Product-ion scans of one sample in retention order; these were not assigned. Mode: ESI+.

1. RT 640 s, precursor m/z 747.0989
744.816|12  711.370|16  710.446|10  710.377|13  709.384|100  693.337|11  487.200|9  460.395|8  378.850|7  369.328|7  226.956|7  200.952|12  158.961|11  130.009|7

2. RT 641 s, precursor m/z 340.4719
338.343|54  303.306|45  281.288|37  272.980|34  263.122|39  254.279|43  184.886|100  170.153|43  159.141|38  135.011|71  134.054|43  88.074|49

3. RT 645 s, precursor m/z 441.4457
439.504|81  439.311|44  439.150|23  438.505|100  406.212|24  371.161|42  363.322|23  360.702|26  333.237|23  306.891|25  263.161|22  243.114|27  240.901|22  225.239|24

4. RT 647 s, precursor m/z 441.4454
439.507|57  439.343|16  439.149|17  438.499|100  438.260|23  406.724|18  395.149|16  392.862|21  371.171|17  370.212|18  347.795|16  306.892|25  226.959|18  158.966|16

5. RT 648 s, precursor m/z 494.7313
492.546|21  492.302|13  491.420|11  362.924|26  307.800|9  303.157|10  286.313|10  270.310|18  242.280|13  226.951|100  218.916|9  213.096|10  184.888|9  158.963|12

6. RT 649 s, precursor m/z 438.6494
436.200|70  406.699|68  406.218|56  397.189|78  396.903|71  372.167|54  363.366|81  359.149|87  357.149|56  321.870|68  296.322|60  214.243|56  172.102|94  120.990|100

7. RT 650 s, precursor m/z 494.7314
492.552|42  464.511|19  424.279|21  367.803|22  362.917|33  300.295|19  282.090|20  270.316|63  242.280|27  231.787|19  226.949|100  158.962|19  149.059|19  101.105|23

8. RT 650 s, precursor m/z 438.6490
419.049|87  418.442|68  400.245|72  395.870|75  388.759|85  371.162|85  359.105|68  333.204|85  310.842|83  302.991|100  257.283|70  242.284|85  186.885|77  186.219|81

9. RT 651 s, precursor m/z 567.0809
565.447|15  565.370|14  532.861|11  498.891|14  458.215|11  447.922|11  430.916|86  362.927|100  294.940|49  227.956|24  226.953|81  196.210|12  158.964|46  148.001|13

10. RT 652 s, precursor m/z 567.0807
565.355|10  564.369|11  469.347|6  432.911|9  430.912|56  387.034|8  363.931|15  362.922|97  323.385|9  295.941|10  294.938|21  226.950|100  158.964|17  70.083|9

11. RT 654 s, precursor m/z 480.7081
477.413|33  443.426|43  443.302|37  442.297|55  441.294|95  441.116|36  326.340|36  284.297|33  256.255|100  228.229|56  226.949|55  184.896|40  143.023|32  130.124|32

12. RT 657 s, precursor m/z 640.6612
629.449|74  601.992|68  430.914|68  379.189|75  330.752|67  308.886|71  303.798|74  293.328|68  283.266|96  243.171|81  226.955|100  122.096|71  117.089|78  106.948|71

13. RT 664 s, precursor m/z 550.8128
548.682|63  548.342|84  547.374|59  531.680|67  509.308|71  481.258|70  455.317|100  441.294|58  439.254|62  436.709|70  416.968|58  282.319|63  268.308|62  254.279|60

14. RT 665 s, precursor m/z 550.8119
548.850|73  548.352|69  547.834|65  547.505|100  547.347|62  483.394|63  426.766|63  413.272|73  337.182|62  311.295|79  226.953|85  212.139|86  158.965|61  122.834|65

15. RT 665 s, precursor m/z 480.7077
464.300|59  449.081|77  441.297|100  439.146|42  418.991|45  343.130|42  293.285|43  285.190|43  270.313|81  265.973|43  256.260|88  226.951|41  217.919|46  209.129|47

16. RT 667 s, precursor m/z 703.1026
701.389|16  699.749|10  699.462|10  699.402|9  567.894|13  566.889|36  498.904|20  431.935|12  430.912|92  362.924|45  289.941|11  227.956|9  226.951|100  158.966|35

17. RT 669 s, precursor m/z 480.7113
478.536|49  450.258|62  442.284|47  439.132|53  311.077|52  256.265|100  244.938|47  228.261|48  228.230|89  212.228|53  203.022|49  177.127|58  133.094|65  129.893|53

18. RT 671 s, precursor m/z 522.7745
520.672|100  520.420|47  520.385|37  519.930|36  519.667|30  482.799|25  456.916|37  455.398|53  270.328|40  252.923|27  226.992|37  184.923|41  175.149|28  158.999|24

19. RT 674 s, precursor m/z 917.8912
885.550|50  800.550|42  799.564|41  639.269|72  580.263|76  579.253|64  552.263|62  551.255|33  503.246|38  466.534|55  362.927|36  283.268|37  226.949|100  158.962|33

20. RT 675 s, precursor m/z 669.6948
667.487|35  667.001|34  666.629|28  666.577|32  665.427|21  639.185|22  498.892|35  430.918|71  362.923|68  311.293|24  294.944|29  235.130|19  226.949|100  158.961|30

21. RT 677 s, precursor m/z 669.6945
667.754|21  667.624|21  667.525|18  667.257|25  667.114|20  666.527|13  498.990|22  431.997|16  430.996|31  371.365|13  362.996|38  283.340|14  226.993|100  158.995|14

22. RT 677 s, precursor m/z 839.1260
835.734|14  703.001|27  635.000|23  585.558|25  584.372|21  583.363|31  566.998|57  432.020|12  430.992|33  362.994|16  295.000|21  291.248|16  226.993|100  158.993|36

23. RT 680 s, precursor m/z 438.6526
437.000|78  421.384|65  406.703|70  373.268|67  371.170|100  368.848|67  305.124|80  304.989|70  291.171|88  285.743|98  270.316|63  226.958|88  146.116|70  115.080|88

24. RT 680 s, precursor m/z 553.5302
551.632|57  551.485|8  551.363|18  551.035|7  550.627|82  550.573|6  499.290|14  498.285|21  497.279|100  441.224|10  298.318|6  255.288|6  226.956|6  158.968|6

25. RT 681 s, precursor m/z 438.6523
435.047|74  393.192|53  371.154|100  355.871|67  322.344|51  316.161|56  301.215|63  242.284|70  227.963|71  215.250|62  213.110|55  210.157|52  158.957|60  155.067|56

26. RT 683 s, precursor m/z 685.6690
683.641|45  683.431|100  620.926|33  619.528|34  430.907|59  426.490|40  371.161|34  358.244|36  345.020|36  235.125|33  226.952|53  221.138|42  186.086|32  122.034|35

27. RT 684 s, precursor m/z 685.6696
683.567|35  683.500|28  683.437|100  683.368|24  654.996|28  541.461|46  484.851|26  484.290|28  475.046|24  378.039|24  377.309|24  339.190|24  272.194|25  226.954|34

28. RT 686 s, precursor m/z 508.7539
507.037|57  506.907|62  505.495|48  470.679|46  413.249|48  371.167|70  369.253|62  338.138|62  306.906|54  298.311|44  256.296|48  246.228|46  226.952|100  121.099|60

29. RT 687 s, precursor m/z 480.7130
477.410|82  448.045|90  447.073|100  445.215|76  444.778|94  401.337|76  284.284|94  282.211|74  269.301|74  249.218|88  242.281|80  226.951|80  210.125|76  174.935|86

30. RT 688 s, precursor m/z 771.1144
635.993|15  634.990|30  586.696|10  566.991|33  498.994|67  430.998|48  362.993|42  308.946|10  295.001|13  227.990|10  226.992|100  201.005|11  158.993|35  146.145|10

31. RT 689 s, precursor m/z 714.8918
712.739|11  711.730|14  711.562|12  645.567|15  371.239|9  357.333|14  356.328|18  355.327|100  228.011|13  226.995|11  199.017|9  179.815|10  142.964|13  129.126|10

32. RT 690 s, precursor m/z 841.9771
839.827|26  839.746|18  839.648|100  838.738|20  702.997|36  585.556|43  583.367|42  567.995|17  498.990|27  430.995|23  362.994|27  291.249|42  226.994|69  158.995|17

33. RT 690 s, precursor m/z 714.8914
712.799|11  712.759|10  712.567|9  685.752|9  446.979|15  437.334|9  358.354|9  356.332|29  355.327|100  250.155|10  226.992|21  164.979|10  158.991|13  107.993|10

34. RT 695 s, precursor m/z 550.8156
548.580|49  548.413|69  548.335|79  508.544|52  481.251|84  366.899|50  298.344|100  278.289|59  243.940|76  240.270|53  227.961|49  226.946|92  136.112|48  109.066|47

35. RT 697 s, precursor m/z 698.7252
696.676|15  695.568|12  669.471|13  655.404|13  634.875|13  566.896|67  498.909|12  430.916|57  362.931|23  311.302|17  266.860|13  226.952|100  170.163|11  158.965|31

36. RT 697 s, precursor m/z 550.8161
548.563|53  548.352|44  547.366|75  511.363|46  508.535|42  498.277|50  481.276|44  298.353|100  279.246|47  278.890|42  275.276|49  226.946|41  216.851|54  129.990|44

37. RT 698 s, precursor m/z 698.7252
696.645|22  695.429|16  685.664|15  651.515|12  566.880|51  498.948|12  498.903|18  430.914|100  362.926|31  292.292|17  277.176|13  243.184|14  226.952|91  158.962|18

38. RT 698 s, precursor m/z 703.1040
701.007|12  700.504|12  699.987|18  699.493|50  698.988|35  634.865|11  566.892|26  498.902|24  431.911|13  430.914|41  425.138|11  362.925|20  226.951|100  158.964|55

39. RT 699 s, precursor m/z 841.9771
839.492|85  771.480|22  702.856|23  634.871|33  585.449|62  583.252|28  567.895|41  566.887|38  551.486|23  430.912|49  292.192|27  291.190|62  226.950|100  158.963|42

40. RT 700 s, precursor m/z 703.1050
701.332|10  699.997|25  699.484|34  684.648|13  587.454|10  566.883|39  498.904|18  439.187|10  430.912|73  362.927|41  312.325|10  227.960|18  226.950|100  158.962|27

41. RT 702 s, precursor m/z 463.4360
461.925|35  461.274|31  460.318|33  419.320|34  398.830|37  393.204|54  325.154|34  242.281|36  226.952|100  219.093|33  190.893|30  162.020|39  158.960|58  136.113|39

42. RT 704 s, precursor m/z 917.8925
886.547|27  885.547|57  640.281|32  639.280|100  608.262|31  607.253|64  606.246|33  580.260|55  579.258|91  566.247|43  565.246|92  552.274|46  521.254|25  503.238|47

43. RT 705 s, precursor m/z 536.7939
534.356|49  533.845|69  468.526|63  465.361|46  453.801|48  403.937|46  284.335|49  284.286|60  282.272|86  272.239|44  265.958|100  262.865|47  226.951|44  158.954|66

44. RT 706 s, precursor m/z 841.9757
839.689|22  839.492|33  634.873|21  585.448|68  567.901|19  566.887|46  565.232|23  564.457|22  430.914|37  362.921|38  292.195|21  291.190|99  226.950|100  158.965|25

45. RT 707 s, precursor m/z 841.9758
839.492|18  838.832|13  702.861|23  634.884|15  586.452|22  585.447|22  431.930|21  430.912|19  362.929|18  293.205|13  291.192|34  228.947|11  226.952|100  158.963|17

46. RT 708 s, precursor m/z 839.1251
837.596|24  771.489|21  770.848|36  703.872|16  702.871|100  634.889|21  566.881|48  564.475|19  498.911|30  430.911|57  362.925|77  294.941|28  291.187|16  226.951|89

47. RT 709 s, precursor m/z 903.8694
901.708|13  771.848|15  770.854|12  702.869|16  634.875|22  625.264|14  581.273|20  561.380|14  498.905|14  430.911|12  362.928|36  334.941|12  226.951|100  158.965|13

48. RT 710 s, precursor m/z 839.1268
837.604|22  820.732|19  770.857|30  703.879|19  702.866|70  634.876|37  585.448|40  567.910|16  566.890|76  498.900|16  430.913|34  362.925|35  292.203|16  226.951|100

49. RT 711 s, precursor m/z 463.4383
461.485|21  461.277|24  455.681|25  352.806|20  347.270|25  267.281|21  244.965|21  243.951|32  242.970|53  226.952|100  220.091|23  158.962|39  149.024|23  90.975|27

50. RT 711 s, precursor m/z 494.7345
492.558|7  492.439|9  430.918|8  428.912|7  402.291|7  371.765|7  362.926|29  283.121|8  271.325|7  270.311|13  242.285|8  240.266|7  226.950|100  158.962|25

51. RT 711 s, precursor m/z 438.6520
436.449|40  436.316|37  406.226|56  405.943|44  402.239|39  393.218|37  373.123|49  371.159|100  368.985|39  367.274|50  302.172|44  296.337|42  284.288|42  236.064|37

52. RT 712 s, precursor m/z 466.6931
464.769|72  464.524|97  463.776|100  463.283|97  462.173|84  385.358|75  329.178|77  291.153|84  286.988|65  265.968|72  249.099|65  226.948|74  201.083|84  129.994|74

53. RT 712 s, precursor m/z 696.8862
695.030|35  693.436|59  679.648|36  677.655|41  445.290|51  422.863|44  345.203|35  311.294|58  296.012|37  264.273|41  258.172|45  255.236|39  226.951|100  158.964|71

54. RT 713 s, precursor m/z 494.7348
492.546|15  492.341|8  489.350|8  430.966|8  429.151|10  428.730|8  416.495|8  363.800|8  362.929|15  357.155|8  286.213|8  270.311|10  226.950|100  158.965|21

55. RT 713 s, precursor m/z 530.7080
529.051|15  528.542|19  527.276|15  515.391|17  467.316|15  441.197|18  434.373|16  430.917|17  361.417|19  336.938|18  259.914|19  226.948|100  210.145|14  158.961|19

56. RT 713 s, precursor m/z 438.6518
406.408|54  399.186|62  388.164|58  376.310|59  373.201|65  371.164|100  371.032|59  328.268|53  280.725|49  242.278|62  226.947|47  216.923|49  166.010|47  97.099|76

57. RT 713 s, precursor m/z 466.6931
464.511|51  464.300|56  463.770|47  463.285|49  424.981|46  421.983|59  407.183|45  401.062|47  300.196|43  242.287|56  220.948|47  215.252|48  208.992|54  158.962|100

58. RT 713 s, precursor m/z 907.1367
904.567|21  839.604|11  838.839|11  770.849|24  702.865|21  634.879|18  625.277|18  582.276|14  566.892|20  498.892|19  433.328|11  362.924|22  228.959|11  226.948|100

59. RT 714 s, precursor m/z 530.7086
528.544|54  528.457|30  455.301|32  451.703|34  430.909|29  398.018|27  364.115|30  362.919|27  342.336|28  309.854|27  277.149|30  226.949|100  158.964|64  150.123|31

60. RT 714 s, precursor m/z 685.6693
683.427|100  662.401|30  650.419|32  500.322|30  369.152|29  326.885|31  320.954|29  317.250|30  283.250|28  269.239|28  264.273|32  228.946|33  226.952|30  158.963|41

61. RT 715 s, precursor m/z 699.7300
697.647|7  679.640|8  634.870|8  566.883|28  498.892|8  430.912|36  362.923|11  311.294|9  300.284|8  294.935|8  292.300|10  226.951|100  218.140|8  158.965|12

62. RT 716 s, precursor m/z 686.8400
684.654|47  684.585|100  684.433|80  683.417|81  683.130|44  586.976|47  505.750|42  416.320|45  363.921|42  359.263|44  351.002|45  343.124|46  300.972|48  268.101|49

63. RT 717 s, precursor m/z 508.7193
506.564|39  506.335|44  476.300|26  474.308|26  438.261|24  422.222|25  399.256|24  299.346|24  286.305|25  284.298|49  257.268|35  256.264|100  226.954|24  129.981|23

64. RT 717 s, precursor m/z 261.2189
259.282|92  259.149|68  259.126|98  259.082|74  258.278|83  241.888|79  219.105|66  188.996|77  180.985|100  178.983|91

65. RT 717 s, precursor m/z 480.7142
476.851|68  465.358|79  447.068|81  444.247|83  441.299|60  405.283|72  343.125|100  289.127|72  284.121|85  256.255|66  242.278|85  225.267|92  173.071|66  122.104|72

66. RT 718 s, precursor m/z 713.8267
711.521|7  711.421|10  644.621|8  632.467|7  552.569|9  373.279|11  356.265|24  355.261|100  355.218|8  284.180|9  253.133|9  251.196|7  226.991|9  226.952|14

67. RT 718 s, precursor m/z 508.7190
506.385|25  493.061|23  471.799|24  439.172|22  410.419|24  396.193|21  354.150|20  284.295|53  256.263|100  185.212|25  177.090|27  170.149|20  166.157|24  123.859|20

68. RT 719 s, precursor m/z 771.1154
768.666|12  706.638|17  702.877|20  634.867|13  566.892|18  499.918|14  498.901|46  431.912|9  430.914|28  362.922|32  235.134|9  228.950|8  226.952|100  158.963|15

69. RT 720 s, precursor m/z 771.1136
769.475|13  707.630|18  706.634|22  702.871|31  634.870|48  566.887|63  500.912|17  498.902|95  430.914|68  363.929|14  362.925|35  227.952|22  226.950|100  158.963|34

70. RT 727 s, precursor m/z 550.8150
548.594|47  542.768|30  509.551|40  508.546|88  481.296|31  481.262|100  428.321|31  345.028|32  299.352|32  298.342|67  270.280|34  256.256|30  254.139|41  231.196|35

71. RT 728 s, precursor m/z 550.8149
549.306|20  548.829|24  548.349|13  547.432|12  509.547|29  508.545|100  481.258|22  464.526|14  362.941|14  344.328|13  298.350|25  282.330|12  279.974|14  170.054|13

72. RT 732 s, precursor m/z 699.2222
697.650|13  697.499|14  696.648|14  696.422|14  634.866|13  634.485|10  566.886|56  498.905|23  430.913|52  362.925|29  311.293|11  294.934|14  226.950|100  158.963|22

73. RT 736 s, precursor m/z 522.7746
520.588|78  519.491|38  477.542|37  453.162|59  424.834|36  398.199|36  388.851|42  387.181|40  320.861|59  271.317|61  270.314|100  247.097|36  184.888|44  135.011|36

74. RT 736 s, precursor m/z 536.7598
534.330|39  533.482|57  533.346|42  494.526|36  493.980|36  404.934|38  340.362|39  336.921|37  317.897|40  284.287|100  282.305|48  265.961|96  102.090|42  54.066|39

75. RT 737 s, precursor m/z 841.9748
839.674|14  839.491|12  770.857|17  707.636|19  706.633|22  702.869|14  634.869|19  586.456|17  585.453|22  573.489|12  566.890|42  430.915|18  291.193|49  226.952|100

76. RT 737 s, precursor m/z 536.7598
534.357|39  533.338|29  521.583|29  505.315|26  492.551|28  414.324|27  369.216|27  321.120|26  284.291|100  265.961|61  226.942|25  226.222|25  214.216|35  204.849|25

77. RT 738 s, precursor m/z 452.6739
449.490|82  387.982|84  340.724|80  315.207|82  315.101|96  267.175|88  249.940|84  247.965|86  242.874|94  228.271|88  188.106|100  185.985|80  176.167|86  113.059|78

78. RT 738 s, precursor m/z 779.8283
777.625|39  777.516|30  746.671|31  707.649|36  626.370|28  525.337|38  523.324|82  498.311|28  327.205|28  322.299|30  310.888|33  286.307|28  226.955|100  158.960|28

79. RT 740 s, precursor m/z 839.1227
770.856|10  707.624|11  706.618|14  702.862|40  673.497|9  634.874|13  585.450|22  566.888|33  430.913|22  362.922|20  291.192|17  227.957|16  226.950|100  158.964|18

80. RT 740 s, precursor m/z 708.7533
706.634|27  705.477|13  665.456|15  664.454|35  663.450|93  607.392|19  552.331|44  551.323|42  496.262|42  495.265|100  440.198|16  439.204|27  430.908|16  226.951|13

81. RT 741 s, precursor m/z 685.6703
683.432|100

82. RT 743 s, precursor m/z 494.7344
493.000|7  492.293|7  446.166|7  430.925|12  414.676|8  362.934|15  357.158|7  317.819|7  294.943|11  291.681|7  270.313|9  243.290|7  226.951|100  158.962|17

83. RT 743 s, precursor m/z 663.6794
608.396|18  607.391|24  552.333|15  551.330|33  496.266|33  495.265|75  440.204|52  439.205|100  430.913|15  383.136|25  363.169|10  362.921|14  226.951|18  158.964|20

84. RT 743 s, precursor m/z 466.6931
465.192|30  464.385|33  463.464|36  463.305|32  430.919|35  382.175|30  362.926|35  265.966|28  242.287|54  226.953|100  221.085|35  215.254|28  158.968|39  113.010|33

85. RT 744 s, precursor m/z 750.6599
747.857|10  746.835|8  712.379|30  711.379|70  710.387|50  709.379|100  694.365|6  687.438|7  686.440|51  685.435|92  551.330|6  522.592|8  496.270|6  226.951|9

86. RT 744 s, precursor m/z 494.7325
491.291|6  465.793|6  450.295|6  430.914|8  425.127|10  392.313|6  362.927|26  294.941|18  271.328|5  270.323|13  242.283|8  239.111|6  226.952|100  184.888|5

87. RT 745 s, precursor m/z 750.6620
747.838|5  746.853|7  713.383|5  712.385|20  711.383|71  710.381|47  709.382|100  693.348|12  687.446|8  686.438|31  685.437|73  441.296|6  294.949|5  94.065|7

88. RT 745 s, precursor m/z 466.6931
464.307|100  464.276|75  463.307|62  430.927|57  385.180|56  357.141|56  333.951|62  304.878|82  265.959|59  243.290|56  243.023|57  219.095|75  158.963|62  152.988|74

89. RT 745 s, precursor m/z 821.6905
688.439|9  687.439|7  686.440|41  685.435|100  541.266|6  489.333|7  488.851|7  350.982|7  337.009|7  233.912|6  226.949|28  164.143|6  162.127|10  157.086|6

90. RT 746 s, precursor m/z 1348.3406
1062.852|6  1007.710|4  1004.982|5  949.560|4  838.895|4  688.445|8  687.444|16  686.572|4  686.440|35  685.437|100  634.884|7  562.164|5  226.950|7

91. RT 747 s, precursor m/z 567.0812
565.382|8  564.595|10  530.337|8  521.775|7  430.914|23  362.926|100  294.940|23  239.244|7  228.955|9  226.992|7  226.951|76  158.966|36  155.152|8  90.976|7

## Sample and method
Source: Cyanobacteria
Acquired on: maXis
Preparation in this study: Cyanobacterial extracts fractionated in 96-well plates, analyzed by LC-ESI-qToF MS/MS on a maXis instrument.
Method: LC-ESI-qToF MS/MS, maXis
Dataset: Cyanobacteria
Accession: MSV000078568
